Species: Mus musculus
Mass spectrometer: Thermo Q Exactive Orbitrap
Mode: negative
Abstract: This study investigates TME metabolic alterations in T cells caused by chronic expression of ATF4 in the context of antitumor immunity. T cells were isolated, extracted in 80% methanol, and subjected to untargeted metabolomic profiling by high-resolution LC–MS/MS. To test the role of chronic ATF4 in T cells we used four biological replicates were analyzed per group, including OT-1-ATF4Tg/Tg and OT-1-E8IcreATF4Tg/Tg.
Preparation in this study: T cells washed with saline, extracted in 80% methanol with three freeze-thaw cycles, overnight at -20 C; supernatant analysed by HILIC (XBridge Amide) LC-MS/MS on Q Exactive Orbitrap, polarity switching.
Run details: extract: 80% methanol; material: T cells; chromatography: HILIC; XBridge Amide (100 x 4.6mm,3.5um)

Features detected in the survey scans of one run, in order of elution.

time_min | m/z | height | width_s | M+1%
7.74 | 129.0325 | 2.7e5 | 7 | -
7.74 | 203.0673 | 1.9e5 | 7 | -
7.74 | 166.0091 | 9.4e4 | 9 | -
7.74 | 218.0668 | 6.5e4 | 12 | -
7.74 | 110.0359 | 4.3e4 | 21 | -
7.74 | 157.0254 | 3.5e4 | 7 | -
7.74 | 169.9917 | 2.7e4 | 36 | -
7.74 | 182.0571 | 2.1e4 | 10 | -
7.77 | 128.0301 | 3.6e5 | 10 | -
7.77 | 305.0447 | 1.5e5 | 5 | -
7.77 | 187.0724 | 1.4e5 | 8 | -
7.77 | 192.0336 | 1.4e5 | 17 | -
7.77 | 139.0512 | 1.3e5 | 335 | -
7.77 | 127.8821 | 1.2e5 | 12 | -
7.77 | 132.0300 | 1.1e5 | 12 | -
7.77 | 128.0534 | 5.5e4 | 12 | -
7.77 | 185.0568 | 5.4e4 | 10 | -
7.77 | 77.0156 | 4.2e4 | 38 | -
7.77 | 127.0764 | 3.6e4 | 15 | -
7.77 | 199.0976 | 2.9e4 | 58 | -
7.77 | 189.0768 | 2.9e4 | 17 | -
7.77 | 119.1711 | 2.4e4 | 24 | -
7.79 | 88.9369 | 2.4e5 | 15 | -
7.79 | 335.0683 | 1.9e5 | 7 | -
7.79 | 129.9310 | 1.4e5 | 14 | -
7.79 | 173.0567 | 1.3e5 | 8 | -
7.79 | 149.0455 | 1.3e5 | 8 | -
7.79 | 311.0239 | 9.2e4 | 8 | -
7.79 | 243.0620 | 6.5e4 | 108 | -
7.79 | 115.9404 | 4.1e4 | 55 | -
7.79 | 243.0984 | 3.2e4 | 67 | -
7.79 | 116.0775 | 2.9e4 | 14 | -
7.79 | 180.0778 | 2.7e4 | 88 | -
7.82 | 130.0822 | 2.2e5 | 51 | -
7.82 | 89.0435 | 2.8e4 | 14 | -
7.82 | 75.0282 | 1.7e4 | 31 | -
7.85 | 130.0831 | 2.2e5 | 10 | -
7.85 | 116.0675 | 7.0e4 | 10 | -
7.85 | 185.1184 | 4.1e4 | 24 | -
7.85 | 181.0291 | 3.8e4 | 9 | -
